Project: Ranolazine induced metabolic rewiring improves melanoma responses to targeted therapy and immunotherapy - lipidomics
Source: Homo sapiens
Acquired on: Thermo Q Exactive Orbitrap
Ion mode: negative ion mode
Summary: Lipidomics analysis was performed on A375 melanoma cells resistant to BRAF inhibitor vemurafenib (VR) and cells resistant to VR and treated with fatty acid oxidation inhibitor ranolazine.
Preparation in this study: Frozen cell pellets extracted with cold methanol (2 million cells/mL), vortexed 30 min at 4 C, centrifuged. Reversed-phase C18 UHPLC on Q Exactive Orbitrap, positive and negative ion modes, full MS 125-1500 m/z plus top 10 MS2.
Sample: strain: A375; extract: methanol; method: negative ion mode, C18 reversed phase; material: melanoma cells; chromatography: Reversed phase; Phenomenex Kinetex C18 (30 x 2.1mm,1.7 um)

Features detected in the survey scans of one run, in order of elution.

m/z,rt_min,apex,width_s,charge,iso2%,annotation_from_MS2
136.8904,3.17,1.7e5,6,-,-,
816.5767,3.19,2.0e7,5,1,-,C42H80NO8P [M+CH3COO]-
840.5764,3.19,5.7e6,6,1,-,
762.5062,3.19,3.4e6,5,1,-,PE 38:6; C43H74NO8P [M-H]-
778.5617,3.19,2.3e6,5,1,12,
890.5923,3.19,1.4e6,6,1,-,
688.4929,3.19,1.3e6,5,1,-,
758.5797,3.19,9.5e5,4,-,-,
549.5255,3.19,7.6e5,6,1,-,
134.8935,3.19,4.9e5,5,-,-,
819.5506,3.19,4.4e5,4,-,-,
313.0787,3.19,3.6e5,15,-,-,
750.5059,3.19,3.3e5,4,1,-,
698.5582,3.19,2.6e5,4,-,-,
732.4979,3.19,2.3e5,5,-,-,
453.3952,3.19,1.9e5,16,-,-,
726.5085,3.19,1.8e5,5,-,-,
869.5655,3.19,1.8e5,5,-,-,
898.5819,3.19,1.7e5,4,-,-,
842.5915,3.21,9.8e6,6,1,16,
866.5919,3.21,9.3e6,5,1,-,C48H85NO10P-
804.5767,3.21,6.7e6,8,1,-,
714.5085,3.21,3.9e6,7,1,-,PE 34:2; C39H74NO8P [M-H]-
738.5087,3.21,3.3e6,6,1,-,
892.6074,3.21,2.2e6,10,1,-,
720.4979,3.21,1.2e6,7,1,-,C41H72NO7P [M-H]-
501.4164,3.21,1.0e6,5,-,-,
399.0972,3.21,5.3e5,10,1,-,
1466.9093,3.21,4.6e5,6,1,35,
708.4977,3.21,3.8e5,5,-,-,
878.5908,3.21,3.4e5,9,1,-,
568.4945,3.21,2.9e5,4,-,-,
353.3427,3.21,2.8e5,6,-,-,
813.9757,3.21,2.4e5,9,2,-,
916.6050,3.21,2.2e5,9,1,-,
762.9607,3.21,2.2e5,10,2,-,
764.5221,3.23,1.1e7,7,1,-,
830.5923,3.23,4.7e6,7,1,-,PC 35:2; C43H82NO8P [M+CH3COO]-
789.6127,3.23,2.8e6,6,1,12,
824.5816,3.23,1.5e6,5,1,-,C44H80NO7P [M+CH3COO]-
1263.8302,3.23,1.0e6,5,1,33,
702.5086,3.23,8.3e5,7,1,-,
854.5907,3.23,7.9e5,8,1,-,
848.5826,3.23,4.0e5,9,-,-,
888.6409,3.23,2.6e5,5,-,-,
949.6675,3.23,2.3e5,6,-,-,
594.5105,3.23,2.0e5,7,-,-,
1498.0833,3.23,1.9e5,7,1,-,
768.5222,3.23,1.8e5,8,-,-,
792.5766,3.25,1.7e7,5,1,12,
746.5137,3.25,1.1e7,6,-,-,
740.5242,3.25,4.7e6,7,1,-,PE 36:3; C41H76NO8P [M-H]-
850.5972,3.25,1.0e6,8,1,-,
880.6066,3.25,5.1e5,10,1,-,
672.4981,3.25,5.0e5,6,-,-,
795.5516,3.25,4.7e5,6,1,-,
734.5119,3.25,4.2e5,6,1,-,
900.5950,3.25,3.5e5,8,-,-,
876.6128,3.25,2.7e5,11,-,-,
818.5921,3.27,4.5e7,7,1,-,
722.5135,3.27,1.9e7,5,1,12,
868.6073,3.27,5.4e6,8,1,-,PC 38:4; C46H84NO8P [M+CH3COO]-
772.5291,3.27,4.5e6,5,1,-,C45H76NO7P [M-H]-
728.5243,3.27,1.9e6,7,1,-,PE 35:2; C40H76NO8P [M-H]-
752.5232,3.27,1.5e6,5,1,23,
698.5137,3.27,1.0e6,7,1,-,
821.5668,3.27,7.4e5,8,1,-,
690.5083,3.27,6.6e5,5,1,-,
856.6071,3.27,6.4e5,8,1,-,
778.5361,3.27,5.7e5,4,1,-,
1483.0965,3.27,3.7e5,4,-,-,
409.4052,3.27,2.5e5,12,-,-,
838.5978,3.27,1.7e5,11,-,-,
748.5287,3.29,2.1e7,6,1,-,
844.6075,3.29,2.0e7,7,1,-,PC 36:2; C44H84NO8P [M+CH3COO]-
716.5241,3.29,1.0e7,6,1,-,PE 34:1; C39H76NO8P [M-H]-
790.5352,3.29,6.9e6,7,1,-,
806.5916,3.29,2.3e6,8,1,13,
894.6232,3.29,2.1e6,7,1,-,PC 40:5; C48H86NO8P [M+CH3COO]-
760.5296,3.29,1.5e6,7,1,-,
367.3581,3.29,6.9e5,8,1,-,
251.0595,3.29,4.8e5,14,-,-,
686.5134,3.29,3.9e5,4,-,-,
847.5818,3.29,3.4e5,8,-,-,
621.5825,3.29,3.1e5,8,1,-,
1476.1003,3.29,2.6e5,7,-,-,
423.4209,3.29,2.4e5,10,-,-,
766.5395,3.31,3.7e7,6,1,13,
742.5398,3.31,2.1e7,6,1,-,
792.5524,3.31,5.6e6,5,1,15,
832.6078,3.31,4.0e6,8,1,-,
596.5262,3.31,3.2e6,5,1,-,
736.5293,3.31,3.0e6,6,1,9,C42H76NO7P [M-H]-
762.5443,3.31,1.9e6,6,1,-,C44H78NO7P [M-H]-
599.5008,3.31,1.5e6,3,1,-,
778.5960,3.31,1.1e6,3,1,-,
802.5984,3.31,8.7e5,6,1,-,C44H85NO9P-
536.5043,3.31,7.1e5,3,1,-,C34H66NO3-
591.5726,3.31,5.1e5,10,-,-,
572.4819,3.31,3.5e5,3,-,-,
712.5293,3.31,3.1e5,3,-,-,
704.5227,3.31,2.4e5,6,-,-,
593.3730,3.31,2.2e5,19,-,-,
848.5428,3.31,2.2e5,8,-,-,
730.5398,3.33,2.5e6,7,1,13,
533.4065,3.33,1.8e6,19,1,9,
804.6133,3.33,1.5e6,7,1,-,
674.5133,3.33,1.5e6,6,-,-,
852.6125,3.33,1.0e6,11,1,-,
858.6232,3.33,9.7e5,7,1,-,
817.6432,3.33,4.4e5,5,-,-,
622.5419,3.33,3.4e5,3,-,-,
828.6126,3.33,2.6e5,7,-,-,
1336.8571,3.33,1.9e5,8,-,-,
1002.7105,3.33,1.6e5,9,1,-,
750.5444,3.35,1.6e7,7,1,12,C43H78NO7P [M-H]-
820.6065,3.35,1.2e7,8,1,12,
774.5446,3.35,7.6e6,7,1,-,
700.5292,3.35,4.9e6,7,1,-,
718.5363,3.35,1.6e6,12,1,10,
726.5451,3.35,1.5e6,9,1,-,C41H77NO7P-
896.6368,3.35,9.4e5,10,1,-,
756.5553,3.35,9.3e5,6,1,-,
843.6600,3.35,8.8e5,7,1,-,
780.5550,3.35,6.2e5,7,1,-,
823.5794,3.35,3.8e5,9,-,-,
878.6280,3.35,2.7e5,10,1,-,
1484.0998,3.35,2.1e5,8,-,-,
595.5423,3.37,1.2e7,5,1,-,
846.6223,3.37,9.4e6,9,1,14,
776.5589,3.37,7.4e6,7,1,-,C45H80NO7P [M-H]-
794.5718,3.37,3.8e6,6,1,15,
598.5167,3.37,2.6e6,5,-,-,
869.6765,3.37,1.5e6,6,1,-,
872.6386,3.37,1.4e6,7,1,-,C48H91NO10P-
1192.7946,3.37,8.6e5,8,1,-,
834.6195,3.37,6.5e5,13,1,14,
922.6543,3.37,5.0e5,10,1,-,
1166.7789,3.37,3.2e5,6,1,-,
688.5283,3.37,3.2e5,8,-,-,
849.5922,3.37,2.2e5,19,-,-,
610.5418,3.37,2.2e5,6,-,-,
582.5296,3.37,2.1e5,4,-,-,
744.5553,3.39,1.6e7,8,1,11,
770.5709,3.39,1.3e6,7,1,-,PE 38:2; C43H82NO8P [M-H]-
764.5590,3.39,6.8e5,7,1,-,
714.5450,3.39,4.8e5,7,-,-,
860.6387,3.39,4.0e5,6,-,-,
451.4523,3.39,2.6e5,9,1,-,
1016.7271,3.39,2.4e5,8,-,-,
663.6309,3.39,2.4e5,6,1,-,
782.5706,3.39,2.3e5,7,-,-,
831.6644,3.39,2.2e5,8,-,-,
395.3894,3.39,2.2e5,7,-,-,
1132.7731,3.39,2.0e5,7,-,-,
840.6560,3.39,2.0e5,7,-,-,
1030.7422,3.41,2.3e6,7,1,-,
970.7206,3.41,1.3e6,7,1,-,
1004.7265,3.41,1.3e6,7,-,-,
857.6781,3.41,7.6e5,9,1,-,
944.7044,3.41,7.1e5,7,-,-,
758.5706,3.41,4.4e5,8,-,-,
633.6197,3.41,4.1e5,7,1,-,
806.6269,3.41,3.9e5,7,1,-,
625.5054,3.41,3.9e5,4,1,-,
898.6515,3.41,2.7e5,9,-,-,
830.6289,3.41,2.7e5,8,1,-,
1337.8663,3.41,2.2e5,8,-,-,
676.5222,3.41,2.1e5,9,-,-,
465.4679,3.41,2.0e5,8,-,-,
946.7119,3.41,1.8e5,5,-,-,
871.6935,3.43,5.8e6,7,1,-,
778.5746,3.43,3.2e6,7,1,12,
845.6766,3.43,2.3e6,6,1,13,
702.5433,3.43,1.6e6,8,-,-,
728.5601,3.43,1.5e6,7,1,-,
651.5211,3.43,5.9e5,4,1,-,
849.6421,3.43,4.5e5,4,-,-,
305.1978,3.43,3.5e5,104,-,-,
924.6704,3.43,3.4e5,8,1,-,
784.5860,3.43,1.9e5,6,-,-,
623.5738,3.44,9.0e6,4,1,9,
626.5483,3.44,2.2e6,3,1,8,
1194.8098,3.44,9.5e5,5,1,-,
874.6600,3.44,6.2e5,5,1,-,
609.5585,3.44,5.2e5,3,1,-,
1018.7419,3.44,4.4e5,6,1,-,
677.5369,3.44,4.0e5,3,-,-,
563.5520,3.44,3.8e5,3,1,-,
854.6737,3.44,3.8e5,6,1,-,
647.5847,3.44,3.2e5,3,1,-,
1134.7873,3.44,2.6e5,8,1,-,
754.5759,3.44,2.5e5,5,-,-,
797.6515,3.44,1.9e5,4,1,-,
959.7226,3.44,1.7e5,3,-,-,
868.6894,3.46,3.1e6,4,1,-,
842.6735,3.46,2.0e6,4,1,15,
772.5863,3.46,8.9e5,5,1,-,
808.6676,3.46,5.8e5,4,1,-,
782.6518,3.46,4.1e5,3,1,-,
844.6451,3.46,3.8e5,3,-,-,
818.6270,3.46,2.9e5,3,1,-,
900.6708,3.46,2.5e5,4,-,-,
828.6584,3.46,1.9e5,5,-,-,
705.6760,3.46,1.7e5,6,-,-,
798.6029,3.47,7.6e5,6,1,-,
859.6942,3.47,7.0e5,7,1,-,
729.5905,3.47,4.7e5,4,-,-,
885.7107,3.47,2.2e5,5,1,-,
1032.7572,3.48,2.4e6,4,1,20,
627.5214,3.48,2.3e6,4,1,11,
972.7356,3.48,1.5e6,4,1,18,
653.5371,3.48,1.4e6,4,1,-,
1421.9505,3.48,4.5e5,4,1,-,
675.6668,3.48,2.9e5,9,1,-,
1395.9349,3.48,2.8e5,3,1,-,
824.6181,3.48,2.4e5,4,1,-,
1035.7257,3.48,2.2e5,6,1,-,
1008.7101,3.48,2.1e5,6,1,-,
493.4995,3.48,2.0e5,11,1,-,
703.5522,3.49,1.9e6,4,1,12,
856.6895,3.49,6.8e5,6,-,-,
730.5750,3.49,5.9e5,4,-,-,
678.6051,3.49,4.6e5,5,1,-,
756.5919,3.49,3.9e5,4,1,-,
1371.9333,3.49,2.3e5,5,1,-,
882.7050,3.49,2.0e5,4,1,-,
873.7096,3.50,2.5e6,5,1,15,
704.6207,3.50,1.2e6,4,1,-,
679.5525,3.50,8.9e5,5,1,-,
1397.9495,3.50,7.0e5,5,1,-,
707.5955,3.50,3.9e5,3,1,-,
1447.9656,3.50,3.7e5,6,1,-,
1423.9657,3.51,1.3e6,5,1,-,
876.6793,3.51,2.6e5,4,1,-,
667.5530,3.51,1.8e5,5,-,-,
870.7053,3.53,3.2e6,5,-,-,
651.6055,3.53,1.1e6,5,1,11,
1449.9811,3.53,1.1e6,5,1,-,
800.6182,3.53,6.4e5,5,1,-,C45H88NO8P [M-H]-
810.6830,3.53,5.4e5,5,1,-,
846.6610,3.53,3.2e5,3,1,-,
654.5807,3.53,1.8e5,3,-,-,
1118.8316,3.53,1.7e5,5,-,-,
1425.9805,3.54,2.3e6,5,1,-,
1399.9639,3.54,9.8e5,5,1,-,
692.6207,3.54,5.7e5,7,1,-,
826.6341,3.54,4.1e5,5,1,-,
1373.9489,3.54,3.5e5,5,1,-,
1437.9810,3.54,3.4e5,5,1,-,
1411.9659,3.54,2.4e5,5,1,-,
731.5808,3.54,2.3e5,7,1,-,
757.6247,3.54,2.1e5,4,-,-,
507.5147,3.54,1.9e5,10,-,-,
1473.9802,3.54,1.7e5,5,1,-,
850.6355,3.54,1.7e5,5,-,-,
655.5525,3.55,1.1e7,4,1,11,
1451.9961,3.55,2.9e6,3,1,60,
680.6204,3.55,1.6e6,3,1,12,
709.6109,3.55,9.6e5,3,1,-,
681.5679,3.55,7.1e5,3,1,-,
1413.9802,3.55,4.6e5,4,1,-,
641.5370,3.55,3.9e5,4,1,-,
631.5083,3.55,3.1e5,3,1,-,
1475.9955,3.55,2.7e5,5,1,-,
717.7134,3.55,2.6e5,7,1,-,
1387.9643,3.55,2.5e5,4,1,-,
620.5982,3.55,2.2e5,3,-,-,
884.7212,3.55,1.7e5,3,-,-,
706.6361,3.56,4.2e6,5,1,-,
1375.9653,3.56,1.8e6,4,1,59,
646.6140,3.56,5.3e5,5,1,-,
1439.9953,3.56,4.9e5,5,1,87,
1349.9487,3.56,3.8e5,4,1,40,
682.5922,3.56,2.5e5,4,-,-,
1401.9804,3.57,2.7e6,4,1,-,
1427.9949,3.57,2.3e6,5,1,-,
1389.9806,3.57,9.9e5,5,1,39,
690.6412,3.57,4.3e5,4,1,-,
1478.0100,3.57,3.9e5,5,1,68,
664.6259,3.57,2.2e5,5,-,-,
283.1670,3.57,2.1e5,47,-,-,
1415.9962,3.59,7.7e5,5,1,-,
694.6364,3.59,7.0e5,5,1,15,
828.6494,3.59,4.7e5,5,1,-,C47H91NO8P-
617.4828,3.59,2.8e5,23,1,-,
720.6520,3.59,2.8e5,4,1,-,
535.5462,3.59,2.0e5,8,1,-,
1107.8405,3.59,2.0e5,3,2,-,
1403.9959,3.60,1.1e7,4,1,39,
701.4948,3.60,5.5e5,4,2,-,
156.0034,3.60,3.7e5,4,-,-,
156.1149,3.60,3.2e5,3,-,-,
549.5618,3.60,2.1e5,6,1,-,
683.5834,3.61,1.0e7,3,1,11,
1430.0121,3.61,8.5e6,4,1,70,
1456.0266,3.61,2.3e6,4,1,-,
714.5028,3.61,4.5e5,5,2,-,
669.5681,3.61,2.9e5,5,1,-,
158.8941,3.61,2.8e5,3,-,-,
659.5398,3.61,2.7e5,5,-,-,
159.0057,3.61,2.3e5,4,-,-,
708.6514,3.62,4.2e6,3,1,13,
1418.0114,3.62,1.2e6,4,1,41,
711.6244,3.62,6.6e5,6,1,14,
1444.0269,3.62,6.1e5,4,1,-,
648.6295,3.62,5.8e5,4,1,-,
734.6676,3.62,2.6e5,3,1,-,
822.4402,3.62,1.8e5,2,-,-,
692.6565,3.63,7.1e5,3,1,-,
701.5951,3.63,5.6e5,17,1,17,
759.7603,3.63,2.3e5,5,1,22,
1458.0410,3.63,1.8e6,4,1,-,
1446.0394,3.64,3.2e5,5,1,28,
722.6674,3.64,2.0e5,3,1,-,
1460.0539,3.66,7.3e5,5,1,25,
863.6940,3.70,4.8e5,3,1,23,
862.6870,3.77,3.4e5,3,-,-,
166.0867,3.85,4.9e5,55,-,-,
230.1398,3.85,2.9e5,63,-,-,
968.7570,3.86,2.0e5,4,-,-,
941.7370,3.86,1.9e5,4,1,-,
965.7830,3.86,1.9e5,4,1,-,
967.7493,3.86,1.9e5,5,-,-,
435.2031,3.89,4.3e5,63,1,-,
241.1084,3.89,2.2e5,87,-,-,
299.1505,3.89,1.8e5,89,-,-,
387.2033,3.89,1.7e5,60,-,-,
969.7644,3.90,1.7e5,5,1,-,
315.1457,3.90,1.8e5,61,-,-,
245.1033,3.92,2.5e5,59,-,-,
146.9652,3.93,4.4e5,15,-,-,
173.0450,3.93,3.4e5,59,-,-,
215.0924,3.93,3.1e5,65,1,-,
213.1493,3.93,2.7e5,135,-,-,
184.0974,3.93,2.3e5,74,-,-,
140.0708,3.93,2.3e5,49,-,-,
154.0866,3.93,2.2e5,48,-,-,
239.0779,3.93,1.8e5,40,-,-,
257.1399,3.93,1.7e5,64,-,-,
311.1694,3.93,2.6e5,62,-,-,
273.1349,3.93,2.4e5,101,-,-,
271.1193,3.93,1.9e5,67,-,-,
317.1611,3.94,2.1e5,64,-,-,
329.1613,3.94,2.0e5,72,-,-,
170.1180,3.95,1.9e5,55,-,-,
325.1850,3.97,2.5e5,62,-,-,
265.1486,3.99,2.7e5,71,-,-,
818.5934,4.34,3.3e5,4,1,-,
766.5412,4.34,2.5e5,4,1,14,
417.3230,4.34,2.4e5,6,1,-,
885.5516,4.34,1.7e5,5,1,-,
844.6088,4.34,1.7e5,4,1,-,
744.5564,4.34,1.7e5,3,1,-,
197.8076,4.45,2.4e5,27,-,-,
195.8105,4.45,1.8e5,27,-,-,
287.9949,4.53,2.1e5,65,1,-,
259.1190,4.71,1.7e5,63,-,-,
217.0029,4.74,9.0e5,3,1,-,
231.0874,4.74,2.2e5,10,-,-,
201.0252,4.74,1.8e5,3,1,18,
158.9746,4.75,1.0e6,8,1,3,
417.3225,4.83,1.4e6,9,1,4,
389.2912,4.84,1.5e6,8,1,4,
